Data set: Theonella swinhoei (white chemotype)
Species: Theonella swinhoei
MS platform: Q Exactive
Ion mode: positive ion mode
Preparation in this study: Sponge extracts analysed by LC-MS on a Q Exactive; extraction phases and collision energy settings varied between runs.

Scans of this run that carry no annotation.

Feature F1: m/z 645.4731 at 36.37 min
Major [above 30% of base peak] | 157.1222	175.1328
Moderate [5-30%] | 158.1252	159.1385	169.0260	176.1362	233.1752	299.0600	307.2623	489.4653	538.5806	563.3787
Minor [below 5%] | 151.0150	177.1128	213.0526	231.1145	242.8075	423.9391

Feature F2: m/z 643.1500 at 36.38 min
Major [above 30% of base peak] | 157.1222	175.1328	233.1744	299.0616
Moderate [5-30%] | 133.0863	159.1382	173.0721	173.1172	227.2009	255.2321	291.2163	300.0629	307.2626	367.2700	369.3513	389.2505	505.3336	621.4199

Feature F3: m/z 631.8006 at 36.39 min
Major [above 30% of base peak] | 157.1224	175.1329	233.1749
Moderate [5-30%] | 133.0859	159.1383	169.0263	176.1364	227.2007	234.1777	251.1852	291.2166	299.0616	309.2276	367.2676
Minor [below 5%] | 137.1072	158.1256	173.1175	307.2626

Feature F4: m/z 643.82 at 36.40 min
Major [above 30% of base peak] | 157.1223	175.1327	233.1739
Moderate [5-30%] | 159.1381	173.0717	176.1364	227.1989	251.1835	253.8034	255.2284	291.2156	299.0616	356.8021
Minor [below 5%] | 133.0861	175.0702

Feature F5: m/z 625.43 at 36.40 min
Major [above 30% of base peak] | 133.0862	157.1222	171.1376	175.1327	199.1691
Moderate [5-30%] | 151.0147	169.0262	172.1414	176.1357	177.1123	200.1723	227.1997	233.1739	257.0782	299.0608	307.2606	486.5578	559.9612

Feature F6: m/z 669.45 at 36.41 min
Major [above 30% of base peak] | 169.0260	171.1379	199.1691	299.0614
Moderate [5-30%] | 142.0506	151.0154	157.1222	172.1411	175.1329	177.1120	195.0416	200.1725	213.0522	227.2004	257.0779	301.1043	307.2628	362.1400

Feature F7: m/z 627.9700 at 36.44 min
Major [above 30% of base peak] | 175.1329	227.2005
Moderate [5-30%] | 133.0858	157.1223	169.0261	199.1694	228.2035	233.1740	299.0612
Minor [below 5%] | 151.0157	158.1258	171.1388	176.1362	177.1126	300.0614	301.0602	307.2641	355.0695

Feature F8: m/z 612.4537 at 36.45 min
Major [above 30% of base peak] | 157.1223	175.1328	227.2003	233.1747	285.0087	299.0615
Moderate [5-30%] | 133.0860	228.2037	239.0947	255.2321	269.2472	300.0625	301.0584	307.2617	354.3367	355.0691	356.0689	357.0662

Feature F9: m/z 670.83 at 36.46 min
Major [above 30% of base peak] | 171.1379	199.1693	227.2004
Moderate [5-30%] | 142.0509	151.0154	157.1223	169.0261	172.1414	175.1330	177.1122	195.0417	200.1727	213.0522	233.1748	257.0783	299.0616	307.2628	362.1395

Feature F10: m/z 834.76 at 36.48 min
Major [above 30% of base peak] | 213.0522	299.0613	313.2733	535.4721	537.4876	549.4876	551.5027	563.5031	565.5173	577.5185
Moderate [5-30%] | 219.2107	239.2368	265.2518	299.2574	307.2628	561.4883	564.5059	575.5036

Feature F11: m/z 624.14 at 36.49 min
Major [above 30% of base peak] | 133.0860	171.1380	175.1328	199.1693
Moderate [5-30%] | 151.0154	157.1227	169.0260	172.1411	177.1122	200.1725	227.2003	233.1743	257.0772	299.0613	301.1040
Minor [below 5%] | 213.0520	251.1839	307.2627

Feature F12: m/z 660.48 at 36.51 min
Major [above 30% of base peak] | 151.0154	157.1221	169.0260	175.1328	233.1746	299.0612
Moderate [5-30%] | 142.0507	177.1122	213.0521	257.0778	291.2163	300.0615	307.2613	389.2497	447.2924	505.3329	563.3768	621.4191

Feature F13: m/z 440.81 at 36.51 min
Major [above 30% of base peak] | 283.2628	340.3207
Moderate [5-30%] | 102.0917	284.2661	300.2894	341.3240
Minor [below 5%] | 123.1171	125.0000	133.0861	169.0261	184.1694	301.2929	342.3275	384.3465

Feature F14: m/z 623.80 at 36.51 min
Major [above 30% of base peak] | 171.1379	175.1329	199.1693
Moderate [5-30%] | 133.0861	143.1068	151.0158	157.1223	169.0262	172.1412	177.1123	200.1729	213.0521	227.2005	233.1742	255.2310	257.0783	299.0614	307.2625

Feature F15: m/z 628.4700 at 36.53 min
Major [above 30% of base peak] | 175.1328	227.2004
Moderate [5-30%] | 133.0862	151.0159	157.1218	169.0261	228.2031	233.1743	299.0625	307.2617	369.3518
Minor [below 5%] | 142.0513	176.1362	177.1129	195.0420	257.0767	285.0111	355.0670

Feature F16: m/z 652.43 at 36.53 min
Major [above 30% of base peak] | 157.1224	175.1330	233.1746
Moderate [5-30%] | 151.0158	159.1380	169.0265	171.1379	176.1362	199.1695	234.1779	251.1862	291.2164	299.0616	309.2267	525.1816	581.2421
Minor [below 5%] | 158.1260	307.2627

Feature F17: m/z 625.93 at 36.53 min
Major [above 30% of base peak] | 133.0860	157.1225	169.0260	171.1379	175.1329	199.1694	227.2005	299.0613
Moderate [5-30%] | 142.0507	151.0156	172.1410	177.1122	200.1731	213.0519	233.1750	257.0783	301.1044	345.1310

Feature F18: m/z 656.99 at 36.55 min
Major [above 30% of base peak] | 157.1223	175.1328	233.1746
Moderate [5-30%] | 159.1383	173.1170	176.1358	227.2002	251.1844	291.2161	299.0611	309.2271	367.2694	389.2503	447.2914	505.3346	563.3754	581.2476	621.4193

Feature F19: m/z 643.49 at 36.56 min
Major [above 30% of base peak] | 157.1224	175.1329	233.1747
Moderate [5-30%] | 133.0862	159.1378	255.2318	299.0624	307.2625
Minor [below 5%] | 169.0258	173.1174	176.1356	215.1631	251.1853	291.2152	309.2276	367.2682	447.2909	621.4229

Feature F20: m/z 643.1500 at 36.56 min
Major [above 30% of base peak] | 157.1221	175.1330	233.1746	299.0609
Moderate [5-30%] | 133.0860	147.1169	159.1381	169.0258	177.1121	227.2001	255.2315	291.2158	300.0610	307.2622	369.3502	370.3556
Minor [below 5%] | 161.1328	202.0919

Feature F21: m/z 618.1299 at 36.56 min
Major [above 30% of base peak] | 133.0860	157.1223	175.1328	239.1063	299.0613
Moderate [5-30%] | 135.0804	135.1165	151.0155	169.0258	177.1120	213.0523	233.1744	240.1096	257.0782	281.1536	295.1693	300.0617	307.2625

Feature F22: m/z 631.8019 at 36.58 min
Major [above 30% of base peak] | 157.1224	175.1330	233.1745	299.0616
Moderate [5-30%] | 133.0860	151.0152	159.1379	169.0261	176.1362	227.2001	291.2162	300.0616	301.0606	307.2620	309.2251	355.0684
Minor [below 5%] | 193.1438	285.0079

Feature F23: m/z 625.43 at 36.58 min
Major [above 30% of base peak] | 133.0860	157.1225	171.1377	175.1329	199.1692	299.0623
Moderate [5-30%] | 151.0155	169.0258	172.1413	177.1122	200.1724	213.0519	227.2003	233.1740	257.0786	300.0607	307.2625
Minor [below 5%] | 142.0509

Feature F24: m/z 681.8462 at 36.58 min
Major [above 30% of base peak] | 157.1224	175.1330	233.1747	299.0616
Moderate [5-30%] | 151.0155	169.0260	177.1122	264.0652	300.0623	301.0590	307.2629	359.0279	369.1822	447.2928	495.2657	505.3342	621.4175	679.4608

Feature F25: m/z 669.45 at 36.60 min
Major [above 30% of base peak] | 157.1221	171.1378	175.1328	199.1691	233.1744	299.0611
Moderate [5-30%] | 151.0155	169.0258	172.1410	177.1121	195.0425	200.1724	227.2003	257.0778	300.0619	307.2628	359.0274	369.3510

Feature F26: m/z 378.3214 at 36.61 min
Major [above 30% of base peak] | 255.2317
Moderate [5-30%] | 89.0603	129.0184	177.1638	189.1638	256.2350
Minor [below 5%] | 57.0707	71.0863	95.0861	135.1169	185.0809	259.2415	296.9346

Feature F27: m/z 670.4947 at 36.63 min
Major [above 30% of base peak] | 157.1223	171.1378	175.1329	199.1692	227.2003	233.1748
Moderate [5-30%] | 151.0154	169.0253	172.1411	176.1362	177.1121	200.1723	213.0525	299.0618	307.2628	362.1358
Minor [below 5%] | 142.0502	257.0771

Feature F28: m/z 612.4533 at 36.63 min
Major [above 30% of base peak] | 157.1223	175.1331	227.2004	299.0614
Moderate [5-30%] | 133.0860	177.1121	228.2036	233.1747	239.0960	255.2315	269.2473	285.0093	300.0613	301.0602	307.2627	354.3368	355.0697	356.0685

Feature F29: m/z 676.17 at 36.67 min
Major [above 30% of base peak] | 157.1224	175.1330	233.1747
Moderate [5-30%] | 159.1380	176.1361	251.1851	267.1224	291.2167	299.0615	307.2625	309.2268	323.1847	367.2675	425.3108	447.2918	505.3352	563.3760	621.4183

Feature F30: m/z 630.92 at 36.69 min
Major [above 30% of base peak] | 133.0859	157.1223	175.1328	227.2003	233.1744	299.0612
Moderate [5-30%] | 142.0509	151.0154	159.1379	169.0258	228.2040	285.0097	300.0626	307.2620	309.2270	355.0704
Minor [below 5%] | 176.1359	195.0423

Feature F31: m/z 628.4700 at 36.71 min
Major [above 30% of base peak] | 227.2003
Moderate [5-30%] | 133.0860	151.0155	157.1222	169.0260	175.1330	177.1122	195.0413	213.0522	228.2038	299.0619	307.2620	355.0691
Minor [below 5%] | 142.0506	233.1740	257.0772	285.0090	300.0615

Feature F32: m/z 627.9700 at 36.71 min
Major [above 30% of base peak] | 227.2003
Moderate [5-30%] | 133.0860	151.0155	157.1224	169.0257	171.1382	175.1328	177.1119	195.0413	199.1688	213.0520	228.2034	233.1745	257.0782	299.0614	301.1032	307.2623	355.0703

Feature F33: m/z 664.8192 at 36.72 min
Major [above 30% of base peak] | 157.1223	175.1329	233.1749
Moderate [5-30%] | 159.1382	176.1365	291.2165	299.0616	300.0611	301.0579	309.2278	359.0268	389.2512	447.2917	505.3318	563.3775	621.4137
Minor [below 5%] | 173.1168	307.2625

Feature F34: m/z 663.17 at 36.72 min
Major [above 30% of base peak] | 157.1222	175.1329	233.1746
Moderate [5-30%] | 159.1380	169.0260	176.1361	234.1777	251.1848	291.2163	299.0612	307.2635	309.2263	367.2693	389.2493	447.2912	505.3346	563.3749	621.4188

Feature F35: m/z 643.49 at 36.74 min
Major [above 30% of base peak] | 157.1222	175.1329	233.1743
Moderate [5-30%] | 133.0863	159.1375	255.2316	291.2162	299.0612	300.0625	307.2620
Minor [below 5%] | 169.0266	173.1169	227.1989	251.1844	256.2354	518.0400	563.3821	621.4150

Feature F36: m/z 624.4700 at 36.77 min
Major [above 30% of base peak] | 133.0860	151.0155	169.0260	171.1380	175.1329	199.1692
Moderate [5-30%] | 142.0507	157.1222	164.0636	177.1121	195.0419	200.1726	213.0521	227.2001	233.1746	257.0781	299.0612	301.1041

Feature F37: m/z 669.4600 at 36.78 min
Major [above 30% of base peak] | 157.1223	171.1379	175.1329	199.1692	233.1745
Moderate [5-30%] | 151.0155	159.1378	169.0260	172.1414	173.1169	176.1360	200.1729	227.2008	291.2161	299.0615	309.2263	359.0291	367.2687

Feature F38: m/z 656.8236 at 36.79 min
Major [above 30% of base peak] | 157.1223	175.1329	233.1746
Moderate [5-30%] | 159.1381	173.1175	176.1359	227.2004	234.1783	269.2466	291.2164	299.0617	307.2626	309.2269	323.1842	447.2951	505.3343	563.3782	621.4160

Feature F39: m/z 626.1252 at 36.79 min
Major [above 30% of base peak] | 133.0860	151.0154	169.0259	171.1379	175.1329	199.1692	227.2004
Moderate [5-30%] | 142.0507	157.1222	164.0637	177.1120	195.0416	200.1723	213.0522	233.1743	257.0782	299.0612	301.1049

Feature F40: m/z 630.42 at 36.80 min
Major [above 30% of base peak] | 133.0860	157.1224	175.1329	227.2004	233.1746	299.0612
Moderate [5-30%] | 151.0154	159.1379	169.0262	176.1361	213.0524	228.2040	285.0102	291.2160	300.0623	301.0590	307.2628	355.0681

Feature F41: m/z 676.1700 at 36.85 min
Major [above 30% of base peak] | 157.1224	175.1329	233.1746
Moderate [5-30%] | 159.1381	173.1171	176.1369	215.1640	234.1782	251.1845	267.1218	291.2163	299.0615	307.2627	367.2679	447.2916	505.3367	563.3785	621.4166

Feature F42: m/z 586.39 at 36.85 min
Major [above 30% of base peak] | 125.0000	133.0860	227.2005
Moderate [5-30%] | 151.0155	157.1224	169.0261	175.1330	177.1127	195.0419	213.0523	228.2038	233.1744	257.0780	299.0616	307.2624
Minor [below 5%] | 300.0634	301.1039	313.2737

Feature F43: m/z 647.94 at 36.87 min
Major [above 30% of base peak] | 151.0152	157.1221	169.0260	175.1328	299.0616	307.2623
Moderate [5-30%] | 142.0508	164.0639	177.1121	195.0412	213.0514	233.1744	257.0774	300.0616	301.0617	301.1023	571.2202	614.5814

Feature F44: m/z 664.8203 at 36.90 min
Major [above 30% of base peak] | 157.1224	175.1329
Moderate [5-30%] | 159.1376	176.1367	233.1739	234.1781	291.2166	299.0609	352.0260	359.0266	417.3544	445.3046
Minor [below 5%] | 141.1328	158.1254	300.0614

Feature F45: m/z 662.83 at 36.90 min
Major [above 30% of base peak] | 157.1223	175.1328	233.1739
Moderate [5-30%] | 169.0260	177.1114	299.0606	307.2621	325.2447	495.0090	495.3668
Minor [below 5%] | 151.0167	224.0962

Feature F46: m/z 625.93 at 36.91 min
Major [above 30% of base peak] | 133.0860	151.0154	169.0259	171.1379	175.1330	199.1692	227.2004
Moderate [5-30%] | 142.0507	157.1223	164.0637	177.1121	195.0415	200.1727	213.0521	233.1744	257.0782	299.0613	301.1043

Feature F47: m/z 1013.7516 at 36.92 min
Major [above 30% of base peak] | 157.1222	175.1329	233.1739	299.0622
Moderate [5-30%] | 159.1376	169.0254	300.0616	349.2597	447.2902	679.4575	737.5040	795.5400	853.5842
Minor [below 5%] | 158.1256	176.1362	257.0746	301.0602

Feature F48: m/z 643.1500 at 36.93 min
Major [above 30% of base peak] | 133.0859	157.1224	175.1328	233.1745	255.2317	299.0614
Moderate [5-30%] | 147.1169	159.1379	177.1118	227.1999	291.2161	300.0617	307.2617	309.2285	369.3499	447.2910	505.3357	563.3784

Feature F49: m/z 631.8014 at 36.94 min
Major [above 30% of base peak] | 133.0860	157.1222	175.1329	233.1743	299.0615	307.2628
Moderate [5-30%] | 149.0232	151.0154	169.0260	176.1363	177.1122	227.2003	228.2041	285.0077	300.0612	301.0593	355.0689	355.3204

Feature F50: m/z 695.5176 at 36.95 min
Major [above 30% of base peak] | 171.1379	175.1329	199.1692	676.5719
Moderate [5-30%] | 157.1224	172.1412	200.1727	233.1745	283.2625	299.0613	307.2627	456.4407	457.4442	474.3788	492.3893	525.1805	581.2424	677.5753

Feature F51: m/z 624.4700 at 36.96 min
Major [above 30% of base peak] | 133.0860	151.0155	169.0261	171.1379	175.1330	199.1693
Moderate [5-30%] | 142.0508	157.1223	164.0635	177.1120	195.0420	200.1727	213.0522	227.2009	257.0782	299.0619	301.1046	345.1317

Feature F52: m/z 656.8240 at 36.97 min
Major [above 30% of base peak] | 157.1224	175.1330	227.2005	233.1748	299.0614
Moderate [5-30%] | 159.1377	176.1360	267.1227	291.2164	300.0627	307.2631	309.2268	323.1853	447.2921	505.3344	526.1839	581.2437	582.2474

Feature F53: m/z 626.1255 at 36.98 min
Major [above 30% of base peak] | 133.0859	151.0154	169.0260	171.1378	175.1329	199.1692	227.2003
Moderate [5-30%] | 142.0508	157.1223	172.1414	177.1118	195.0417	200.1727	213.0521	233.1745	257.0781	299.0607	301.1030

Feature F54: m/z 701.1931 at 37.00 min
Major [above 30% of base peak] | 175.1330	227.2004	299.0615
Moderate [5-30%] | 157.1224	228.2038	233.1747	264.0653	283.2631	285.0082	300.0619	301.0599	307.2628	355.0695	362.1386	369.1823	621.4188	627.2856	679.4612

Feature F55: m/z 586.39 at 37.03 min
Major [above 30% of base peak] | 125.0000	133.0860	227.2004
Moderate [5-30%] | 142.0508	151.0155	157.1223	169.0260	175.1330	177.1116	195.0419	213.0526	228.2038	233.1746	256.2635	257.0780	299.0614	307.2630
Minor [below 5%] | 300.0625

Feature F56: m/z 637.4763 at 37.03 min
Major [above 30% of base peak] | 133.0860	169.0260	175.1330	233.1746	239.1064	299.0613	337.0233	393.0858	469.1166	525.1807	581.2430
Moderate [5-30%] | 151.0156	157.1224	177.1122	300.0622	307.2632	526.1835	582.2490

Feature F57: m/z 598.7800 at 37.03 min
Major [above 30% of base peak] | 125.0000	133.0860	157.1222	175.1329	219.1741	233.1744	255.2316	299.0614
Moderate [5-30%] | 169.0258	177.1122	227.2005	256.2347	300.0617	301.0592	307.2624	309.2779	355.0699	355.3210

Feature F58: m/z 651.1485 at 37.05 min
Major [above 30% of base peak] | 157.1224	171.1379	175.1329	199.1691	233.1747
Moderate [5-30%] | 151.0158	159.1378	169.0260	176.1363	234.1778	291.2160	299.0606	300.0619	307.2630	309.2275	456.4402	588.5210	632.5466

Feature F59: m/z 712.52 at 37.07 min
Major [above 30% of base peak] | 171.1378	199.1691	283.2627
Moderate [5-30%] | 172.1411	200.1725	299.0609
Minor [below 5%] | 151.0154	169.0256	227.1999

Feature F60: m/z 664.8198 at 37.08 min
Major [above 30% of base peak] | 157.1223	175.1329
Moderate [5-30%] | 159.1383	173.1169	176.1362	233.1743	299.0611	300.0608	307.2636	359.0285	369.3481	447.2892
Minor [below 5%] | 149.0234	193.1434	291.2167	294.0275	309.2300	511.1311

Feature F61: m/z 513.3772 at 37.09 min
Major [above 30% of base peak] | 157.1223	169.0262	173.0717	175.1330	184.0733	233.1745	256.2626
Moderate [5-30%] | 151.0157	185.0770	202.0927	213.0523	257.0778	264.0645	283.2624	301.1031	304.0957	345.1310	362.1397

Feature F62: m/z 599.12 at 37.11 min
Major [above 30% of base peak] | 125.0001	133.0861	157.1224	169.0261	175.1330	219.1743	227.2006	233.1747	255.2317	299.0615	300.0620
Moderate [5-30%] | 163.1116	177.1121	256.2346	256.2632	301.0598	307.2629	341.3054

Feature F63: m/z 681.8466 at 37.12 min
Major [above 30% of base peak] | 157.1222	175.1329	233.1744
Moderate [5-30%] | 283.2625	299.0606	309.2268	447.2898	505.3337	563.3763	621.4163	679.4589
Minor [below 5%] | 159.1381	169.0262	173.1178	291.2176	300.0614	349.2602	367.2688

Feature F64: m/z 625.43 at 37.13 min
Major [above 30% of base peak] | 133.0860	169.0260	171.1379	199.1693
Moderate [5-30%] | 142.0506	151.0155	157.1222	172.1413	175.1330	177.1123	195.0414	200.1727	213.0521	227.1998	257.0786	299.0613	301.1053	345.1305

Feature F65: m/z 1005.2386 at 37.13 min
Major [above 30% of base peak] | 157.1224	175.1330	227.2008	233.1746	256.2630
Moderate [5-30%] | 159.1381	171.1381	173.0595	173.1174	176.1364	285.0094	299.0611	300.0610	301.0590	309.2779	355.0694	399.3612	455.3983

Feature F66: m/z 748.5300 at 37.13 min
Major [above 30% of base peak] | 169.0260	299.0614
Moderate [5-30%] | 177.1122	213.0523	227.2001	256.2632	257.0781	281.0502	283.0285	285.0083	300.0618	301.0601	301.1028	307.2631	355.0701	359.0275
Minor [below 5%] | 170.0294	353.2086

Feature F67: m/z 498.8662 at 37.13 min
Major [above 30% of base peak] | 151.0153	169.0262	175.1329	227.2005	228.2040
Moderate [5-30%] | 142.0508	157.1225	177.1120	195.0415	199.1686	213.0523	233.1748	256.2632	257.0784	283.2626	299.0599	307.2625	497.2787

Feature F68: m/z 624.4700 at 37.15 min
Major [above 30% of base peak] | 133.0861	171.1380	199.1692
Moderate [5-30%] | 142.0505	143.1067	151.0155	157.1225	169.0260	172.1415	175.1329	177.1124	200.1727	213.0522	227.2008	257.0781	299.0615	301.1042	307.2633

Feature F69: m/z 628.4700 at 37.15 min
Major [above 30% of base peak] | 227.2004	299.0612
Moderate [5-30%] | 133.0860	151.0155	157.1225	169.0261	175.1330	177.1123	213.0524	228.2039	285.0089	300.0619	307.2633	355.0695
Minor [below 5%] | 195.0418	233.1746	257.0782	359.0279

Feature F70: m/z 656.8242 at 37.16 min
Major [above 30% of base peak] | 157.1223	175.1329	227.2005	233.1748	299.0611
Moderate [5-30%] | 176.1368	267.1227	291.2167	300.0604	307.2623	323.1849	367.2692	447.2906	505.3314	525.1774	526.1844	581.2416	582.2483

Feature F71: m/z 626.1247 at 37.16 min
Major [above 30% of base peak] | 133.0860	171.1380	175.1330	199.1692	227.2005
Moderate [5-30%] | 142.0507	151.0153	157.1225	169.0260	172.1412	177.1124	200.1729	213.0523	233.1736	257.0767	299.0615	300.0618	307.2627

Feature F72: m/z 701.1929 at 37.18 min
Major [above 30% of base peak] | 157.1223	175.1329	233.1745
Moderate [5-30%] | 159.1383	176.1366	227.2005	283.2617	291.2173	299.0614	307.2616	309.2257	367.2695	389.2497	447.2944	505.3343	563.3740	621.4178	679.4624

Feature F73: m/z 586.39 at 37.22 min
Major [above 30% of base peak] | 125.0000	133.0860	227.2004
Moderate [5-30%] | 151.0154	157.1223	169.0260	175.1329	177.1120	195.0422	213.0524	228.2038	233.1745	256.2631	257.0788	299.0616	300.0614	307.2625
Minor [below 5%] | 313.2737

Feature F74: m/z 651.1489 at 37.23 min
Major [above 30% of base peak] | 157.1224	171.1379	175.1328	199.1691	233.1746	299.0613	456.4409	632.5450
Moderate [5-30%] | 151.0152	169.0259	176.1365	283.2618	300.0616	307.2628	448.3622	478.3762	588.5170	633.5482
